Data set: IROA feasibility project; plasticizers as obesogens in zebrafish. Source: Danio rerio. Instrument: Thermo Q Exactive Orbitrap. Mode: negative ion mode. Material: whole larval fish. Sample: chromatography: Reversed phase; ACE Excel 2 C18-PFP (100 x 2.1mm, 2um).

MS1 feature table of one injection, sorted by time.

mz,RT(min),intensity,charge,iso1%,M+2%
89.075,1.59,1.5e5,-,-,-
167.046,1.59,7.2e4,-,-,-
208.947,1.59,2.9e4,-,-,-
123.056,1.59,1.7e5,-,-,-
332.063,1.60,3.3e4,-,-,-
175.959,1.60,4.8e4,-,-,-
327.065,1.60,7.1e4,-,-,-
89.077,1.62,5.0e4,-,-,-
208.061,1.62,7.0e4,-,-,-
117.019,1.63,2.8e4,-,-,-
174.041,1.64,1.1e5,-,-,-
115.004,1.64,4.5e4,-,-,-
140.986,1.64,3.0e4,-,-,-
115.015,1.64,2.6e4,-,-,-
89.011,1.64,1.2e5,-,-,-
305.017,1.64,6.5e4,-,-,-
144.923,1.64,2.5e4,-,-,-
89.075,1.65,1.5e5,-,-,-
88.899,1.65,1.5e5,-,-,-
322.043,1.65,1.1e5,1,12,-
412.040,1.65,3.0e4,-,-,-
116.035,1.66,6.9e4,-,-,-
202.941,1.66,6.5e4,-,-,-
424.921,1.66,4.3e4,-,-,-
166.924,1.66,3.2e4,-,-,-
222.947,1.66,3.0e4,-,-,-
268.953,1.66,3.0e4,-,-,-
100.985,1.66,2.5e4,-,-,-
307.928,1.67,4.8e4,-,-,-
88.965,1.68,1.6e5,-,-,-
111.973,1.68,3.0e4,-,-,-
322.898,1.69,4.4e4,-,-,-
146.046,1.69,3.8e4,-,-,-
89.074,1.69,1.6e5,-,-,-
219.014,1.69,4.6e4,-,-,-
88.899,1.70,1.4e5,-,-,-
178.948,1.70,3.3e4,-,-,-
121.030,1.70,3.0e4,-,-,-
160.061,1.70,5.7e4,-,-,-
89.077,1.70,5.4e4,-,-,-
101.007,1.71,2.5e4,-,-,-
89.076,1.73,8.7e4,-,-,-
88.901,1.73,7.7e4,-,-,-
349.055,1.73,5.6e4,-,-,-
474.984,1.73,3.0e4,-,-,-
210.972,1.73,2.9e4,-,-,-
135.031,1.73,2.5e4,-,-,-
393.046,1.73,6.4e4,1,10,-
445.017,1.73,2.6e4,-,-,-
430.991,1.74,6.4e4,1,10,-
695.087,1.74,6.1e4,-,-,-
570.994,1.74,2.7e4,-,-,-
78.958,1.74,4.0e4,-,-,-
564.977,1.74,3.8e4,-,-,-
100.988,1.75,8.3e4,-,-,-
370.025,1.75,3.4e4,-,-,-
465.030,1.75,2.8e4,-,-,-
259.875,1.75,3.3e4,-,-,-
87.045,1.76,5.0e4,-,-,-
240.012,1.76,7.9e4,-,-,-
196.022,1.77,1.4e5,-,-,-
150.017,1.77,2.4e4,-,-,-
257.994,1.77,5.8e4,-,-,-
131.035,1.77,3.7e4,-,-,-
515.066,1.77,9.8e4,1,20,-
242.114,1.78,7.4e4,-,-,-
234.096,1.78,3.6e4,-,-,-
318.046,1.78,2.5e4,-,-,-
165.005,1.78,8.6e4,-,-,-
231.978,1.78,2.9e4,-,-,-
285.011,1.79,1.1e5,-,-,-
303.021,1.79,5.3e4,-,-,-
166.794,1.79,2.9e4,-,-,-
364.966,1.79,2.6e4,-,-,-
340.969,1.79,7.1e4,-,-,-
88.902,1.79,6.7e4,-,-,-
298.916,1.79,2.9e4,-,-,-
264.998,1.79,2.8e4,-,-,-
168.018,1.79,1.5e5,-,-,-
296.979,1.79,1.3e5,1,6,-
384.958,1.79,1.1e5,1,15,-
268.032,1.79,5.2e4,-,-,-
224.979,1.79,4.5e4,-,-,-
124.015,1.79,3.9e4,-,-,-
167.245,1.79,3.1e4,-,-,-
390.975,1.79,3.1e4,-,-,-
530.077,1.79,2.8e4,-,-,-
302.996,1.79,2.7e4,-,-,-
357.032,1.80,8.4e4,-,-,-
189.002,1.80,8.0e4,-,-,-
229.022,1.80,6.1e4,-,-,-
259.020,1.80,2.7e4,-,-,-
148.954,1.81,3.7e4,-,-,-
100.988,1.81,6.9e4,-,-,-
408.055,1.81,2.9e4,-,-,-
72.992,1.82,1.9e5,-,-,-
312.894,1.82,3.5e4,-,-,-
387.051,1.82,8.6e4,-,-,-
379.129,1.83,4.1e4,-,-,-
323.029,1.83,1.8e5,1,17,-
